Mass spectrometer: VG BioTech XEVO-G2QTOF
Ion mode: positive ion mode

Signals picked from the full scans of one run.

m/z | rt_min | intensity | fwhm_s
242.064 | 1.62 | 1.5e2 | 5
143.033 | 1.62 | 1.3e2 | 3
158.965 | 1.62 | 4.3e2 | 4
113.963 | 1.62 | 2.8e2 | 8
344.083 | 1.62 | 2.4e2 | 3
165.055 | 1.62 | 1.5e2 | 3
277.024 | 1.62 | 1.5e2 | 2
123.051 | 1.62 | 1.3e2 | 4
159.967 | 1.63 | 1.9e2 | 3
291.947 | 1.63 | 1.5e2 | 3
409.011 | 1.63 | 1.4e2 | 4
381.088 | 1.63 | 1.5e2 | 5
123.055 | 1.63 | 1.4e2 | 6
149.930 | 1.63 | 1.3e2 | 1
228.970 | 1.64 | 1.4e2 | 2
136.073 | 1.64 | 1.9e2 | 2
228.964 | 1.64 | 1.8e2 | 1
98.983 | 1.64 | 1.7e2 | 3
143.956 | 1.65 | 1.6e2 | 3
110.009 | 1.65 | 1.3e2 | 2
175.026 | 1.65 | 2.2e2 | 5
174.079 | 1.65 | 1.6e2 | 2
264.957 | 1.65 | 1.3e2 | 2
184.985 | 1.66 | 1.7e2 | 2
85.028 | 1.66 | 1.4e2 | 2
187.938 | 1.66 | 1.3e2 | 2
393.987 | 1.66 | 1.2e2 | 1
277.068 | 1.66 | 1.7e2 | 2
96.961 | 1.66 | 1.3e2 | 3
242.069 | 1.66 | 1.3e2 | 4
114.055 | 1.67 | 2.6e2 | 4
189.035 | 1.67 | 1.8e2 | 3
153.125 | 1.67 | 1.4e2 | 6
147.037 | 1.67 | 1.8e2 | 1
263.960 | 1.67 | 1.7e2 | 2
127.036 | 1.67 | 1.3e2 | 2
128.950 | 1.68 | 3.9e2 | 6
277.072 | 1.68 | 1.7e2 | 1
143.960 | 1.68 | 1.6e2 | 1
201.950 | 1.68 | 1.3e2 | 3
381.081 | 1.69 | 1.3e2 | 1
291.956 | 1.69 | 1.8e2 | 1
148.056 | 1.69 | 2.4e2 | 1
135.944 | 1.69 | 2.0e2 | 3
147.928 | 1.69 | 1.4e2 | 1
171.028 | 1.69 | 1.3e2 | 2
184.987 | 1.69 | 1.4e2 | 1
205.950 | 1.70 | 1.5e2 | 1
190.069 | 1.70 | 1.8e2 | 4
393.988 | 1.70 | 1.2e2 | 1
153.127 | 1.70 | 1.4e2 | 1
202.951 | 1.71 | 4.3e2 | 5
277.069 | 1.72 | 2.2e2 | 1
291.959 | 1.72 | 1.9e2 | 2
114.052 | 1.72 | 1.5e2 | 2
130.051 | 1.73 | 4.1e2 | 2
148.060 | 1.73 | 3.0e2 | 2
229.158 | 1.73 | 2.6e2 | 2
189.038 | 1.73 | 1.7e2 | 3
127.039 | 1.73 | 1.3e2 | 3
183.084 | 1.73 | 3.2e2 | 2
145.052 | 1.74 | 1.6e2 | 5
277.072 | 1.74 | 3.2e2 | 4
145.048 | 1.74 | 1.2e2 | 4
186.115 | 1.75 | 1.4e2 | 4
98.984 | 1.75 | 1.3e2 | 5
292.027 | 1.75 | 2.4e2 | 3
171.990 | 1.75 | 1.4e2 | 5
101.022 | 1.76 | 4.6e2 | 3
157.009 | 1.76 | 2.6e2 | 3
251.141 | 1.76 | 2.1e2 | 4
242.066 | 1.76 | 2.1e2 | 4
166.056 | 1.76 | 1.8e2 | 3
158.117 | 1.76 | 1.4e2 | 5
251.138 | 1.76 | 1.6e2 | 5
147.043 | 1.79 | 4.3e2 | 4
166.070 | 1.79 | 2.9e2 | 4
123.046 | 1.79 | 2.8e2 | 5
182.988 | 1.79 | 1.7e2 | 5
113.964 | 1.80 | 2.4e2 | 7
123.042 | 1.80 | 2.2e2 | 6
170.047 | 1.80 | 1.4e2 | 4
242.131 | 1.80 | 1.4e2 | 4
200.168 | 1.81 | 3.6e2 | 3
122.068 | 1.81 | 2.2e2 | 3
242.144 | 1.82 | 2.0e2 | 6
111.009 | 1.82 | 1.7e2 | 6
159.962 | 1.82 | 1.3e2 | 5
139.005 | 1.83 | 2.1e2 | 6
130.085 | 1.83 | 1.5e2 | 3
156.968 | 1.83 | 1.3e2 | 5
176.090 | 1.83 | 3.6e2 | 6
157.015 | 1.83 | 1.7e2 | 7
322.106 | 1.84 | 2.5e2 | 2
310.054 | 1.84 | 1.7e2 | 9
160.095 | 1.84 | 1.2e2 | 3
186.954 | 1.85 | 3.2e2 | 11
130.008 | 1.85 | 2.0e2 | 8
318.119 | 1.85 | 2.0e2 | 3
414.234 | 1.85 | 1.9e2 | 5
